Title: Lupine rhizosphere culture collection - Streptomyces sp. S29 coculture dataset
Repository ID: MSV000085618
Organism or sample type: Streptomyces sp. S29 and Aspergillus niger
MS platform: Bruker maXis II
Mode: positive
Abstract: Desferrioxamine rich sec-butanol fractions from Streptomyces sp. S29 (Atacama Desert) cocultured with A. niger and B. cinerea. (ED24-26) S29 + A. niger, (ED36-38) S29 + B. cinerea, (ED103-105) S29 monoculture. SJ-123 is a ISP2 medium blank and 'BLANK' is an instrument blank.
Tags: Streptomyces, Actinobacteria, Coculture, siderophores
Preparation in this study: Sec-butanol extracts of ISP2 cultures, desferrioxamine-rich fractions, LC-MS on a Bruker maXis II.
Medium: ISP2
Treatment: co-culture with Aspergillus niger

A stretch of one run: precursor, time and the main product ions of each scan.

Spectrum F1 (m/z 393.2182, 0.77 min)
n, M/Z, Abund
1, 309.1769, 100
2, 355.1818, 33
3, 357.1974, 26
4, 339.1866, 14
5, 310.1801, 9
6, 307.1604, 7
7, 375.2075, 6
8, 263.1720, 5
9, 356.1847, 5
10, 321.1760, 3

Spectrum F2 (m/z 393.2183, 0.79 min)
n, M/Z, Abund
1, 309.1770, 100
2, 357.1973, 29
3, 355.1819, 29
4, 339.1866, 18
5, 310.1803, 10
6, 307.1605, 8
7, 375.2074, 7
8, 356.1851, 7
9, 263.1717, 5
10, 358.1997, 5

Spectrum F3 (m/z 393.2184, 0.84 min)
n, M/Z, Abund
1, 309.1769, 100
2, 355.1823, 26
3, 357.1975, 24
4, 339.1869, 17
5, 310.1803, 8
6, 307.1609, 7
7, 263.1720, 7
8, 375.2074, 6
9, 356.1856, 6
10, 358.2000, 4

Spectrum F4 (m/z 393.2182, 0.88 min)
n, M/Z, Abund
1, 309.1770, 100
2, 355.1819, 32
3, 357.1974, 27
4, 339.1865, 17
5, 310.1798, 10
6, 307.1615, 8
7, 263.1720, 6
8, 356.1849, 5
9, 375.2075, 4
10, 358.2003, 4

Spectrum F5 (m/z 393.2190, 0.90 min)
n, M/Z, Abund
1, 309.1770, 100
2, 355.1818, 25
3, 357.1973, 24
4, 339.1870, 14
5, 307.1610, 9
6, 310.1797, 8
7, 263.1719, 5
8, 356.1857, 5
9, 375.2086, 4
10, 358.1994, 3

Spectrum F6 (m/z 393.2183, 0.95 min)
n, M/Z, Abund
1, 309.1770, 100
2, 357.1976, 24
3, 355.1819, 21
4, 339.1866, 16
5, 310.1797, 11
6, 307.1612, 9
7, 375.2079, 6
8, 263.1718, 5
9, 356.1857, 5
10, 358.2008, 3

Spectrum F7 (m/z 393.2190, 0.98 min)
n, M/Z, Abund
1, 309.1769, 100
2, 357.1973, 22
3, 339.1870, 15
4, 355.1820, 15
5, 307.1611, 10
6, 310.1794, 9
7, 375.2074, 6
8, 263.1712, 5
9, 356.1850, 4
10, 340.1908, 2

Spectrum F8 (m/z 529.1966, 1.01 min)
n, M/Z, Abund
1, 349.1346, 100
2, 332.1093, 26
3, 350.1379, 24
4, 511.1848, 22
5, 276.1192, 19
6, 494.1602, 15
7, 331.1239, 12
8, 313.1146, 12
9, 438.1689, 10
10, 296.0890, 10

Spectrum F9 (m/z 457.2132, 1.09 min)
n, M/Z, Abund
1, 373.1712, 100
2, 421.1912, 35
3, 374.1748, 20
4, 403.1813, 16
5, 270.1890, 12
6, 260.0876, 8
7, 295.1620, 6
8, 439.2033, 6
9, 422.1966, 5
10, 327.1666, 4

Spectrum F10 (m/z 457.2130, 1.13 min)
n, M/Z, Abund
1, 373.1706, 100
2, 421.1914, 32
3, 374.1740, 19
4, 403.1803, 17
5, 260.0886, 11
6, 295.1611, 9
7, 439.2013, 7
8, 422.1957, 5
9, 404.1832, 4
10, 308.1089, 4

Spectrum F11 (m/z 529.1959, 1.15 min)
n, M/Z, Abund
1, 349.1347, 100
2, 332.1081, 29
3, 511.1855, 22
4, 484.2063, 22
5, 350.1377, 19
6, 276.1192, 17
7, 331.1252, 15
8, 313.1138, 11
9, 512.1874, 11
10, 333.1115, 10

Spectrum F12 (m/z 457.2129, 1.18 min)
n, M/Z, Abund
1, 373.1713, 100
2, 421.1920, 28
3, 403.1805, 16
4, 374.1743, 16
5, 295.1615, 8
6, 260.0887, 7
7, 439.2004, 6
8, 422.1953, 5
9, 327.1658, 3
10, 404.1842, 3

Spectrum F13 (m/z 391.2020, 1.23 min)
n, M/Z, Abund
1, 309.1769, 100
2, 307.1612, 59
3, 355.1819, 50
4, 357.1973, 19
5, 339.1866, 17
6, 308.1643, 8
7, 373.1921, 8
8, 310.1798, 8
9, 337.1712, 7
10, 356.1846, 6

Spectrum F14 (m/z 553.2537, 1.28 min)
n, M/Z, Abund
1, 307.1612, 100
2, 517.2329, 43
3, 373.1921, 28
4, 355.1820, 27
5, 535.2429, 19
6, 308.1643, 17
7, 518.2356, 13
8, 309.1762, 12
9, 290.1441, 11
10, 337.1716, 10

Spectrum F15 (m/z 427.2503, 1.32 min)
n, M/Z, Abund
1, 343.1609, 100
2, 314.1671, 71
3, 389.1657, 64
4, 391.1812, 31
5, 373.1703, 15
6, 315.1692, 14
7, 344.1642, 13
8, 390.1694, 10
9, 297.1552, 9
10, 264.1194, 9

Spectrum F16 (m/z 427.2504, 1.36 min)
n, M/Z, Abund
1, 343.1612, 100
2, 391.1816, 26
3, 373.1712, 18
4, 314.1675, 18
5, 344.1644, 11
6, 265.1512, 5
7, 297.1558, 5
8, 409.1921, 4
9, 389.1657, 4
10, 392.1850, 4

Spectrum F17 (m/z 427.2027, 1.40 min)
n, M/Z, Abund
1, 343.1612, 100
2, 391.1815, 22
3, 373.1711, 16
4, 344.1644, 10
5, 314.1670, 5
6, 265.1510, 4
7, 409.1916, 3
8, 297.1557, 3
9, 392.1851, 3
10, 244.0927, 2

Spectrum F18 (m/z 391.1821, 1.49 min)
n, M/Z, Abund
1, 307.1610, 100
2, 309.1767, 75
3, 355.1819, 74
4, 257.1824, 53
5, 323.1924, 25
6, 357.1971, 20
7, 244.1249, 15
8, 343.1617, 14
9, 308.1646, 13
10, 356.1852, 13

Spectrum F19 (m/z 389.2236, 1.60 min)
n, M/Z, Abund
1, 323.1921, 100
2, 371.2118, 22
3, 353.2026, 19
4, 279.1299, 14
5, 249.1558, 13
6, 277.1879, 9
7, 324.1963, 9
8, 353.1668, 8
9, 340.1359, 8
10, 307.1609, 8

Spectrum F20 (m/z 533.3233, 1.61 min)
n, M/Z, Abund
1, 533.3232, 100
2, 305.2145, 27
3, 429.2282, 16
4, 531.3439, 11
5, 387.2185, 8
6, 347.2242, 6
7, 291.1987, 5
8, 430.2310, 4
9, 306.2173, 4
10, 385.2380, 3

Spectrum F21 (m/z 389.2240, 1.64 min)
n, M/Z, Abund
1, 323.1925, 100
2, 353.2028, 24
3, 371.2110, 19
4, 249.1556, 11
5, 258.1307, 10
6, 279.1292, 9
7, 277.1879, 8
8, 324.1948, 8
9, 305.1810, 7
10, 325.2058, 7

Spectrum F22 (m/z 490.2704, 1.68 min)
n, M/Z, Abund
1, 406.2286, 100
2, 454.2493, 97
3, 436.2386, 23
4, 455.2520, 19
5, 407.2318, 19
6, 291.1662, 13
7, 407.1549, 12
8, 472.2589, 11
9, 263.1718, 11
10, 311.1924, 8

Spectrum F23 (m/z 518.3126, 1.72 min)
n, M/Z, Abund
1, 518.3125, 100
2, 319.2298, 37
3, 400.2028, 10
4, 320.2328, 5
5, 301.1353, 5
6, 385.2393, 4
7, 334.1924, 3
8, 401.2339, 3
9, 318.1972, 2
10, 486.2160, 2

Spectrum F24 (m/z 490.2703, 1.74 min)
n, M/Z, Abund
1, 406.2286, 100
2, 454.2493, 84
3, 436.2385, 23
4, 407.2316, 20
5, 455.2518, 18
6, 472.2595, 10
7, 328.2188, 9
8, 291.1666, 8
9, 309.1764, 8
10, 437.2423, 7

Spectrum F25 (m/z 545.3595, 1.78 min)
n, M/Z, Abund
1, 545.3596, 100
2, 305.2144, 28
3, 303.2353, 22
4, 443.2444, 14
5, 319.2294, 9
6, 361.2401, 7
7, 401.2339, 7
8, 385.2393, 7
9, 243.1307, 5
10, 427.2498, 4

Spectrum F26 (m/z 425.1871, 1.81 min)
n, M/Z, Abund
1, 341.1452, 100
2, 389.1660, 89
3, 264.1192, 28
4, 342.1478, 13
5, 263.1353, 11
6, 390.1684, 9
7, 407.1753, 9
8, 371.1553, 6
9, 343.1597, 5
10, 376.1822, 4

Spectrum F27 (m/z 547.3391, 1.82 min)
n, M/Z, Abund
1, 547.3384, 100
2, 545.3588, 97
3, 305.2147, 37
4, 463.2479, 32
5, 303.2345, 25
6, 493.2583, 18
7, 475.2484, 18
8, 443.2444, 17
9, 319.2292, 12
10, 261.1201, 12

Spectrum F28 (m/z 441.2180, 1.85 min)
n, M/Z, Abund
1, 357.1766, 100
2, 405.1974, 30
3, 387.1867, 19
4, 358.1798, 15
5, 423.2070, 6
6, 279.1665, 5
7, 406.2001, 4
8, 292.1141, 3
9, 388.1898, 3
10, 244.0934, 3

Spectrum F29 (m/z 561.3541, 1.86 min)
n, M/Z, Abund
1, 561.3543, 100
2, 319.2301, 25
3, 443.2449, 12
4, 401.2346, 6
5, 243.1305, 3
6, 320.2330, 3
7, 361.2400, 3
8, 444.2477, 2
9, 402.2374, 1

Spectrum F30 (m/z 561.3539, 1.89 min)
n, M/Z, Abund
1, 561.3539, 100
2, 319.2298, 25
3, 443.2446, 10
4, 401.2343, 5
5, 320.2328, 3
6, 243.1303, 3
7, 361.2396, 3
8, 444.2476, 2
9, 402.2370, 1

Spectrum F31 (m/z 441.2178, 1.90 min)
n, M/Z, Abund
1, 357.1766, 100
2, 405.1972, 24
3, 387.1866, 17
4, 358.1796, 14
5, 423.2073, 5
6, 279.1667, 4
7, 406.1993, 4
8, 292.1141, 4
9, 388.1893, 3
10, 244.0927, 3

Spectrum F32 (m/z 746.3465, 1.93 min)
n, M/Z, Abund
1, 746.3462, 100
2, 682.3481, 16
3, 683.3513, 5
4, 488.2800, 2
5, 475.1937, 1
6, 684.3510, 1
7, 503.1889, 1
8, 244.1631, 1

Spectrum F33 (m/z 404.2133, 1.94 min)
n, M/Z, Abund
1, 302.1460, 100
2, 319.1611, 59
3, 323.1926, 49
4, 404.2088, 43
5, 367.1822, 36
6, 244.1144, 31
7, 307.1604, 29
8, 385.1904, 27
9, 271.1974, 26
10, 272.1089, 21

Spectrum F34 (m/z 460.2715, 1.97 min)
n, M/Z, Abund
1, 300.1511, 100
2, 283.1247, 72
3, 243.1303, 56
4, 284.1263, 15
5, 357.2077, 15
6, 361.2395, 14
7, 244.1339, 12
8, 258.1091, 10
9, 342.1774, 10
10, 301.1552, 9

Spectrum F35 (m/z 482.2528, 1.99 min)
n, M/Z, Abund
1, 482.2529, 100
2, 396.1869, 40
3, 444.2070, 16
4, 426.1970, 7
5, 397.1898, 6
6, 283.1040, 5
7, 408.1868, 3
8, 462.2177, 3
9, 318.1772, 3
10, 422.2316, 3

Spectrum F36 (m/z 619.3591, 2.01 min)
n, M/Z, Abund
1, 619.3588, 100
2, 377.2349, 92
3, 443.2446, 36
4, 378.2376, 12
5, 444.2478, 8
6, 401.2343, 6
7, 243.1301, 5
8, 361.2398, 3
9, 459.2385, 3

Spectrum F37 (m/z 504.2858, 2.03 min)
n, M/Z, Abund
1, 468.2650, 100
2, 420.2438, 94
3, 387.1980, 58
4, 450.2545, 24
5, 369.1875, 23
6, 421.2470, 22
7, 469.2672, 22
8, 422.2586, 18
9, 263.1359, 17
10, 486.2745, 14

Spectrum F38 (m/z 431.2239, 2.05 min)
n, M/Z, Abund
1, 316.1612, 100
2, 263.1351, 89
3, 360.1877, 36
4, 431.2235, 24
5, 317.1643, 14
6, 288.1662, 13
7, 318.1418, 11
8, 264.1393, 9
9, 349.2083, 7
10, 361.1877, 7

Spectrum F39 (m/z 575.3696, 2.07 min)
n, M/Z, Abund
1, 575.3695, 100
2, 319.2297, 24
3, 257.1463, 19
4, 457.2589, 10
5, 401.2333, 8
6, 320.2330, 4
7, 458.2635, 3
8, 375.2541, 3
9, 258.1484, 3
10, 495.2150, 2

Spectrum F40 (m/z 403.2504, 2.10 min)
n, M/Z, Abund
1, 243.1303, 100
2, 319.1605, 20
3, 244.1131, 12
4, 244.1326, 11
5, 385.1927, 10
6, 367.1820, 10
7, 368.1682, 9
8, 349.1696, 8
9, 302.1450, 4
10, 257.1432, 4

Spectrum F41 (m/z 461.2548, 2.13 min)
n, M/Z, Abund
1, 301.1351, 100
2, 243.1305, 57
3, 342.1766, 35
4, 283.1249, 34
5, 459.2540, 17
6, 302.1388, 10
7, 343.1794, 8
8, 244.1336, 7
9, 314.1817, 5
10, 284.1284, 4

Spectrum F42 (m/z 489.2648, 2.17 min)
n, M/Z, Abund
1, 374.2027, 100
2, 261.1198, 90
3, 376.1820, 84
4, 279.1302, 84
5, 489.2645, 79
6, 375.2054, 17
7, 377.1847, 14
8, 262.1233, 11
9, 280.1329, 11
10, 392.2126, 5

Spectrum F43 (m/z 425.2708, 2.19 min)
n, M/Z, Abund
1, 310.2085, 100
2, 312.1876, 43
3, 425.2701, 32
4, 279.1303, 24
5, 311.2107, 10
6, 282.2135, 9
7, 280.1323, 6
8, 313.1897, 5
9, 314.2023, 5
10, 328.2188, 3

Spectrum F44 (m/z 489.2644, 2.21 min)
n, M/Z, Abund
1, 261.1196, 100
2, 374.2023, 90
3, 376.1819, 83
4, 279.1300, 82
5, 489.2641, 67
6, 375.2050, 23
7, 377.1846, 15
8, 262.1225, 14
9, 280.1329, 11
10, 392.2117, 8

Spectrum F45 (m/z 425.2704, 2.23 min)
n, M/Z, Abund
1, 310.2083, 100
2, 312.1873, 46
3, 425.2695, 33
4, 279.1299, 32
5, 311.2108, 12
6, 328.2175, 9
7, 422.1845, 9
8, 282.2130, 8
9, 314.2019, 7
10, 267.1304, 7

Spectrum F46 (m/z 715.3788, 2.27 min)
n, M/Z, Abund
1, 661.3475, 100
2, 679.3566, 45
3, 631.3361, 25
4, 662.3501, 25
5, 715.3768, 23
6, 680.3593, 18
7, 697.3665, 16
8, 553.3260, 9
9, 698.3700, 9
10, 632.3391, 7

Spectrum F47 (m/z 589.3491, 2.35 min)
n, M/Z, Abund
1, 347.2245, 100
2, 345.2448, 50
3, 443.2443, 47
4, 401.2338, 27
5, 587.3325, 24
6, 361.2387, 22
7, 307.1615, 19
8, 387.2187, 18
9, 444.2467, 16
10, 263.1352, 15

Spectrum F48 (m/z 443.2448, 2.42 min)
n, M/Z, Abund
1, 283.1249, 100
2, 243.1308, 59
3, 326.2025, 51
4, 327.2060, 15
5, 357.1761, 14
6, 284.1277, 10
7, 330.1979, 9
8, 305.1818, 9
9, 244.1329, 8
10, 328.2173, 6

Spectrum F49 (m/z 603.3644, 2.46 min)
n, M/Z, Abund
1, 361.2401, 100
2, 443.2444, 46
3, 362.2426, 16
4, 401.2334, 12
5, 444.2472, 12
6, 565.3151, 12
7, 517.2947, 9
8, 243.1301, 8
9, 547.3048, 5
10, 283.1245, 5

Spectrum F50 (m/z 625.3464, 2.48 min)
n, M/Z, Abund
1, 625.3461, 100
2, 622.0215, 22
3, 623.3295, 3
4, 623.0234, 3
5, 567.2736, 1
6, 585.2847, 1
7, 537.2633, 1
8, 365.2116, 1
9, 586.2880, 1
10, 360.1871, 1

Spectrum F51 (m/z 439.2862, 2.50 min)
n, M/Z, Abund
1, 326.2028, 100
2, 324.2234, 99
3, 439.2850, 41
4, 357.1750, 16
5, 325.2270, 16
6, 321.1773, 14
7, 327.2052, 14
8, 255.1653, 7
9, 342.2338, 7
10, 296.2280, 7

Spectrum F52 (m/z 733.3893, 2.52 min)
n, M/Z, Abund
1, 491.2649, 100
2, 443.2444, 97
3, 444.2474, 22
4, 492.2682, 16
5, 291.1511, 10
6, 733.3882, 9
7, 401.2339, 7
8, 243.1298, 6
9, 361.2397, 5
10, 730.3514, 5

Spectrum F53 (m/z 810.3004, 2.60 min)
n, M/Z, Abund
1, 810.2993, 100
2, 808.3048, 3
3, 807.4047, 1
4, 496.1561, 1
5, 808.3638, 1
6, 807.3374, 1
7, 416.2296, 1
8, 414.1507, 1
9, 808.4138, 1
10, 529.2607, 1

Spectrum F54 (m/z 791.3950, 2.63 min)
n, M/Z, Abund
1, 443.2445, 100
2, 549.2695, 93
3, 444.2477, 23
4, 550.2731, 17
5, 349.1566, 12
6, 243.1303, 7
7, 791.3929, 6
8, 361.2396, 4
9, 401.2351, 4
10, 445.2491, 3

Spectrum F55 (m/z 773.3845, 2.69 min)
n, M/Z, Abund
1, 531.2594, 100
2, 443.2446, 95
3, 532.2628, 23
4, 444.2475, 23
5, 773.3809, 8
6, 331.1454, 8
7, 243.1312, 7
8, 401.2340, 7
9, 361.2388, 4
10, 533.2640, 4

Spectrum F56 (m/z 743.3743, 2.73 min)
n, M/Z, Abund
1, 501.2493, 100
2, 443.2447, 56
3, 502.2524, 15
4, 429.2282, 11
5, 444.2470, 11
6, 515.2651, 8
7, 743.3719, 7
8, 401.2347, 5
9, 243.1310, 5
10, 503.2536, 4

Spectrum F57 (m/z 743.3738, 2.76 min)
n, M/Z, Abund
1, 501.2488, 100
2, 499.2699, 85
3, 443.2442, 63
4, 500.2732, 27
5, 502.2509, 20
6, 427.2491, 19
7, 444.2475, 14
8, 429.2285, 12
9, 743.3735, 11
10, 361.2393, 10

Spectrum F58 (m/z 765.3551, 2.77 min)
n, M/Z, Abund
1, 763.3762, 100
2, 765.3557, 64
3, 427.2492, 3

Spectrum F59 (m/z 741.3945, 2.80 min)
n, M/Z, Abund
1, 499.2696, 100
2, 515.2651, 71
3, 427.2493, 58
4, 443.2439, 40
5, 501.2487, 40
6, 500.2713, 28
7, 381.1601, 26
8, 741.3925, 24
9, 361.2405, 23
10, 516.2678, 19

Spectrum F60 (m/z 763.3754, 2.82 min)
n, M/Z, Abund
1, 763.3758, 100
2, 359.1523, 6
3, 321.1764, 4
4, 344.1764, 3
5, 345.1789, 2
6, 427.2504, 2
7, 761.3555, 2
8, 392.2089, 2
9, 430.1946, 2
10, 759.3984, 2

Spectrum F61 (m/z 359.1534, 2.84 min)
n, M/Z, Abund
1, 259.1382, 100
2, 359.1521, 72
3, 260.1417, 11
4, 315.1517, 2

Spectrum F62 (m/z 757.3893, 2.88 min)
n, M/Z, Abund
1, 515.2652, 100
2, 443.2448, 83
3, 516.2680, 19
4, 444.2479, 16
5, 757.3885, 9
6, 243.1304, 5
7, 401.2337, 4
8, 597.2689, 3
9, 361.2394, 3
10, 517.2704, 3

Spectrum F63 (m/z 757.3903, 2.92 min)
n, M/Z, Abund
1, 515.2650, 100
2, 443.2446, 88
3, 516.2678, 22
4, 444.2475, 17
5, 757.3870, 12
6, 243.1305, 5
7, 401.2339, 5
8, 361.2403, 4
9, 597.2682, 4
10, 517.2692, 3

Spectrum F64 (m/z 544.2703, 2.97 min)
n, M/Z, Abund
1, 320.1556, 100
2, 328.1619, 21
3, 263.1352, 20
4, 321.1588, 20
5, 372.1867, 15
6, 296.0988, 14
7, 329.1639, 11
8, 291.1284, 9
9, 445.2383, 8
10, 313.1215, 7

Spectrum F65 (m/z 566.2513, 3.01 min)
n, M/Z, Abund
1, 566.2512, 100
2, 326.2031, 13
3, 309.1729, 5
4, 263.1331, 4
5, 563.2776, 4
6, 563.3138, 3
7, 564.2915, 3
8, 274.1137, 3
9, 279.1291, 3
10, 327.2074, 3

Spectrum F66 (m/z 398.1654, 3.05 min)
n, M/Z, Abund
1, 255.1092, 100
2, 283.1035, 32
3, 398.1645, 17
4, 256.1113, 16
5, 284.1068, 11
6, 395.3448, 6
7, 354.1812, 3
8, 396.1992, 3
9, 301.1163, 3
10, 394.3401, 3

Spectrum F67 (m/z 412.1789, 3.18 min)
n, M/Z, Abund
1, 412.1794, 100
2, 265.1116, 30
3, 299.0953, 29
4, 396.1490, 13
5, 410.2559, 10
6, 247.1000, 7
7, 410.2202, 7
8, 320.1557, 5
9, 301.1360, 5
10, 352.1473, 5

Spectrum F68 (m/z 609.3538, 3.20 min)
n, M/Z, Abund
1, 351.1982, 100
2, 379.1928, 61
3, 478.2597, 17
4, 352.2013, 16
5, 450.2651, 15
6, 380.1955, 13
7, 266.1098, 13
8, 479.2627, 5
9, 451.2685, 5

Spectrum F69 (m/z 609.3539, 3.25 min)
n, M/Z, Abund
1, 351.1982, 100
2, 379.1928, 65
3, 478.2605, 17
4, 352.2005, 17
5, 450.2648, 16
6, 380.1950, 14
7, 266.1096, 12
8, 479.2649, 7
9, 327.1383, 6
10, 451.2694, 4

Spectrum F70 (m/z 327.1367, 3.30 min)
n, M/Z, Abund
1, 327.1373, 100
2, 282.1273, 15
3, 281.0921, 7
4, 283.1274, 7
5, 312.9977, 5
6, 283.1058, 5

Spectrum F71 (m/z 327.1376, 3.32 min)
n, M/Z, Abund
1, 327.1373, 100
2, 282.1294, 27
3, 266.0226, 6
4, 324.1841, 6
5, 325.2638, 5

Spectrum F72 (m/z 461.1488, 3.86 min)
n, M/Z, Abund
1, 461.1480, 100
2, 349.1578, 51
3, 367.1680, 38
4, 350.1607, 12
5, 319.0502, 12
6, 301.0410, 10
7, 321.1625, 7
8, 368.1716, 5
9, 294.1041, 4
10, 287.0239, 4

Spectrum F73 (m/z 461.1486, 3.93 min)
n, M/Z, Abund
1, 461.1488, 100
2, 349.1577, 51
3, 367.1684, 39
4, 350.1603, 12
5, 301.0401, 11
6, 319.0516, 10
7, 321.1634, 6
8, 368.1717, 6
9, 287.0249, 3
10, 443.1371, 2

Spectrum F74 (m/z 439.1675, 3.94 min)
n, M/Z, Abund
1, 309.1639, 100
2, 297.0692, 68
3, 279.0594, 58
4, 327.1760, 46
5, 328.1772, 14
6, 310.1693, 10
7, 280.0626, 10
8, 298.0730, 6
9, 329.1799, 6
10, 401.1059, 5

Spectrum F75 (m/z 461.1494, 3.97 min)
n, M/Z, Abund
1, 461.1487, 100
2, 349.1577, 63
3, 367.1679, 44
4, 350.1604, 15
5, 319.0510, 14
6, 301.0407, 10
7, 368.1719, 9
8, 321.1636, 7
9, 287.0257, 4
10, 351.1621, 2

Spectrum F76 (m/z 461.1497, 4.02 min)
n, M/Z, Abund
1, 461.1486, 100
2, 349.1573, 56
3, 367.1677, 41
4, 319.0516, 13
5, 321.1641, 9
6, 301.0418, 8
7, 350.1606, 8
8, 287.0244, 6
9, 368.1736, 5
10, 322.1646, 3

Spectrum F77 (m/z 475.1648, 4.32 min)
n, M/Z, Abund
1, 475.1644, 100
2, 363.1730, 50
3, 381.1835, 29
4, 364.1760, 9
5, 319.0506, 9
6, 301.0403, 7
7, 382.1873, 5
8, 335.1787, 4
9, 287.0251, 3
10, 457.1513, 3

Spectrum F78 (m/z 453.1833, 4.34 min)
n, M/Z, Abund
1, 323.1811, 100
2, 297.0693, 81
3, 279.0591, 71
4, 341.1913, 49
5, 324.1847, 19
6, 311.0868, 15
7, 293.0739, 10
8, 342.1953, 10
9, 280.0646, 6
10, 313.9419, 6

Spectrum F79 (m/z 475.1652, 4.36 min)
n, M/Z, Abund
1, 475.1644, 100
2, 363.1732, 43
3, 381.1832, 23
4, 364.1767, 9
5, 319.0512, 7
6, 335.1785, 5
7, 382.1868, 4
8, 301.0408, 4
9, 287.0245, 3
10, 333.0665, 2

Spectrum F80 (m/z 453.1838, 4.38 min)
n, M/Z, Abund
1, 323.1809, 100
2, 341.1911, 82
3, 297.0693, 79
4, 279.0598, 78
5, 324.1831, 20
6, 342.1936, 19
7, 311.0844, 18
8, 298.0739, 12
9, 293.0748, 10
10, 280.0649, 9

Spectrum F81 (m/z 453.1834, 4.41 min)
n, M/Z, Abund
1, 323.1814, 100
2, 279.0590, 89
3, 297.0690, 87
4, 341.1917, 76
5, 311.0840, 18
6, 324.1839, 13
7, 342.1964, 11
8, 298.0729, 8
9, 261.0489, 6
10, 293.0731, 6

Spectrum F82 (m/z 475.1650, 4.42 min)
n, M/Z, Abund
1, 475.1649, 100
2, 363.1734, 46
3, 381.1835, 26
4, 364.1765, 8
5, 319.0515, 8
6, 301.0407, 6
7, 382.1878, 5
8, 335.1789, 4
9, 287.0255, 3
10, 365.1792, 1

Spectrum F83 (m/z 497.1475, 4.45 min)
n, M/Z, Abund
1, 363.1728, 100
2, 323.0230, 73
3, 497.1470, 31
4, 364.1762, 29
5, 337.0377, 28
6, 324.0270, 14
7, 301.0403, 8
8, 279.0605, 6
9, 365.1777, 6
10, 324.1267, 5

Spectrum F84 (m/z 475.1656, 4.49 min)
n, M/Z, Abund
1, 475.1647, 100
2, 363.1734, 46
3, 381.1837, 27
4, 364.1766, 9
5, 319.0517, 7
6, 301.0410, 7
7, 382.1884, 6
8, 335.1786, 4
9, 333.0674, 3
10, 315.0559, 2

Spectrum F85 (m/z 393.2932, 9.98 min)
n, M/Z, Abund
1, 393.2933, 100
2, 281.1673, 6
3, 323.2572, 5
4, 297.2343, 5
5, 322.2478, 4
6, 391.2375, 4
7, 362.1909, 4
8, 320.2830, 3
9, 390.3094, 3
10, 258.9911, 3

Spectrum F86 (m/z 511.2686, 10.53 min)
n, M/Z, Abund
1, 470.2421, 100
2, 471.2454, 32
3, 488.2528, 32
4, 472.2410, 31
5, 490.2505, 14
6, 511.2685, 11
7, 509.4478, 11
8, 507.3234, 11
9, 489.2563, 11
10, 473.2439, 9

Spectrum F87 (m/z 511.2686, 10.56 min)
n, M/Z, Abund
1, 470.2422, 100
2, 472.2406, 40
3, 488.2529, 35
4, 471.2452, 34
5, 490.2511, 13
6, 507.3220, 13
7, 498.2472, 13
8, 509.4471, 12
9, 489.2561, 11
10, 511.2679, 11

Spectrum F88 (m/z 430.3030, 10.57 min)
n, M/Z, Abund
1, 430.3033, 100
2, 359.2179, 6
3, 427.3340, 3
4, 360.2192, 3
5, 428.3310, 2
6, 311.2911, 2
7, 427.2971, 1
8, 426.3630, 1
9, 428.1514, 1
10, 309.2748, 1

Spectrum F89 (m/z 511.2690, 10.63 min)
n, M/Z, Abund
1, 470.2418, 100
2, 488.2531, 45
3, 472.2419, 37
4, 507.3237, 34
5, 471.2459, 32
6, 489.2554, 18
7, 509.4513, 18
8, 490.2527, 17
9, 508.3248, 15
10, 498.2481, 14

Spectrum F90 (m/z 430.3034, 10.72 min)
n, M/Z, Abund
1, 430.3036, 100
2, 359.2172, 6
3, 360.2206, 2
4, 311.2910, 1
5, 427.3338, 1
6, 427.2967, 1
7, 428.3010, 1
8, 428.3374, 1

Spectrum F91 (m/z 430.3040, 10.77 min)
n, M/Z, Abund
1, 430.3036, 100
2, 359.2162, 8
3, 427.3332, 3
4, 311.2901, 3
5, 360.2206, 3
6, 428.3241, 2
7, 427.2985, 2
8, 309.2734, 1
9, 314.2065, 1
10, 427.2081, 1

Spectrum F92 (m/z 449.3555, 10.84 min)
n, M/Z, Abund
1, 449.3551, 100
2, 447.2855, 18
3, 445.3085, 5
4, 446.3718, 4
5, 447.3386, 4
6, 337.2322, 3
7, 446.3103, 3
8, 447.3737, 3
9, 445.2712, 2
10, 447.2436, 2

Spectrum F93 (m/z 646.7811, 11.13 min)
n, M/Z, Abund
1, 447.2878, 100
2, 467.3029, 87
3, 389.2463, 78
4, 505.3271, 74
5, 409.2630, 71
6, 380.2424, 67
7, 467.8055, 65
8, 621.4095, 56
9, 409.7647, 54
10, 438.2832, 51

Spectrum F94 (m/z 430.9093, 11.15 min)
n, M/Z, Abund
1, 429.3132, 100
2, 311.2913, 9
3, 427.3356, 6
4, 428.2677, 5
5, 429.2805, 4
6, 307.0612, 4
7, 309.2724, 4
8, 365.1014, 3
9, 427.2982, 3
10, 294.9327, 3

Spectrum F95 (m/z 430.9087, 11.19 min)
n, M/Z, Abund
1, 429.3126, 100
2, 311.2894, 15
3, 309.2752, 10
4, 365.2061, 8
5, 428.3370, 6
6, 312.2948, 4
7, 427.3343, 4
8, 365.1015, 4
9, 429.2196, 3
10, 427.2978, 3

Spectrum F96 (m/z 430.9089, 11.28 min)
n, M/Z, Abund
1, 311.2910, 100
2, 429.3132, 42
3, 312.2922, 21
4, 309.2754, 18
5, 365.1018, 10
6, 428.3665, 6
7, 429.2766, 5
8, 310.2786, 5
9, 365.2055, 5
10, 280.0399, 3
